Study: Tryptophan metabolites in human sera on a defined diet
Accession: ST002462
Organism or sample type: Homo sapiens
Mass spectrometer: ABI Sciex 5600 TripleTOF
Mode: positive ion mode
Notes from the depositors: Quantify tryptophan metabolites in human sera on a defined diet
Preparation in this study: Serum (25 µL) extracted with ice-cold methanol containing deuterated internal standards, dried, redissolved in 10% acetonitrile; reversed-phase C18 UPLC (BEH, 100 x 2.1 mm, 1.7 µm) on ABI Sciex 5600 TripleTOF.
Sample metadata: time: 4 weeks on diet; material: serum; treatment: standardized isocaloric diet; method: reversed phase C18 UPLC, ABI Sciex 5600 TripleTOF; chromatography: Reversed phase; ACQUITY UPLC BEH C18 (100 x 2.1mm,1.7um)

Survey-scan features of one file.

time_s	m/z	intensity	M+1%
892	121.112	6.9e2	-
892	407.289	5.9e2	-
892	494.418	5.8e2	42
892	133.113	4.4e2	-
892	139.124	3.0e2	-
892	97.073	2.8e2	-
892	137.145	2.3e2	-
892	105.079	1.8e2	-
892	377.364	1.1e2	-
895	384.373	6.1e2	-
895	192.156	5.2e2	-
895	422.813	5.0e2	37
895	283.256	4.6e2	-
895	251.228	4.1e2	-
895	449.414	3.9e2	-
895	420.283	3.3e2	-
895	479.391	2.6e2	-
895	498.391	2.6e2	-
895	429.380	2.5e2	-
895	430.428	2.5e2	-
895	459.364	2.3e2	-
895	128.118	1.9e2	-
895	311.289	1.6e2	-
895	99.088	1.6e2	-
895	123.092	1.2e2	-
895	398.810	1.1e2	-
895	341.310	8.8e1	-
895	145.135	6.5e1	-
897	93.077	6.6e2	-
897	240.258	6.4e2	-
897	91.061	5.2e2	-
897	395.148	4.9e2	-
897	123.127	4.4e2	-
897	119.096	3.9e2	-
897	485.371	3.0e2	-
899	296.292	8.3e2	-
899	67.059	6.7e2	-
899	111.090	5.3e2	-
899	137.108	5.0e2	-
899	79.060	4.6e2	-
899	351.175	4.5e2	-
899	147.130	4.5e2	-
899	150.104	3.9e2	-
899	277.248	3.0e2	-
899	85.071	2.6e2	-
899	97.109	2.3e2	-
899	371.146	1.4e2	-
899	181.103	1.4e2	-
899	327.293	1.4e2	-
899	421.382	1.2e2	-
899	111.126	7.3e1	-
902	485.452	8.7e2	-
902	463.396	4.6e2	-
902	108.090	3.4e2	-
902	405.381	2.5e2	-
902	461.415	2.5e2	-
902	461.379	2.2e2	-
902	484.045	1.8e2	91
902	471.881	1.2e2	-
902	209.139	9.9e1	-
902	467.430	9.4e1	-
904	156.153	6.5e2	-
904	139.124	4.7e2	-
904	151.126	3.6e2	-
904	239.262	2.7e2	-
904	479.895	2.2e2	-
904	356.338	1.9e2	-
904	470.687	1.8e2	71
904	365.310	1.7e2	-
904	483.715	9.4e1	-
904	69.998	9.1e1	-
904	220.135	8.7e1	-
904	280.266	8.7e1	-
904	100.965	8.0e1	-
904	336.820	7.1e1	-
904	278.241	7.0e1	-
904	90.514	6.2e1	-
906	451.358	6.5e2	-
906	491.357	5.0e2	-
906	452.362	3.3e2	-
906	433.345	3.2e2	-
906	341.345	3.1e2	-
906	437.331	1.2e2	-
906	468.901	1.2e2	-
906	243.237	1.1e2	-
909	460.357	4.8e2	42
909	487.391	2.3e2	-
909	449.365	2.0e2	-
909	457.877	1.8e2	-
909	372.367	9.6e1	-
911	332.329	5.7e2	-
911	311.220	2.0e2	-
911	395.370	1.9e2	-
911	345.279	1.6e2	-
911	433.303	1.6e2	-
911	497.456	1.5e2	-
911	323.295	1.4e2	-
911	438.374	1.2e2	-
911	355.324	6.4e1	-
913	278.277	9.0e2	-
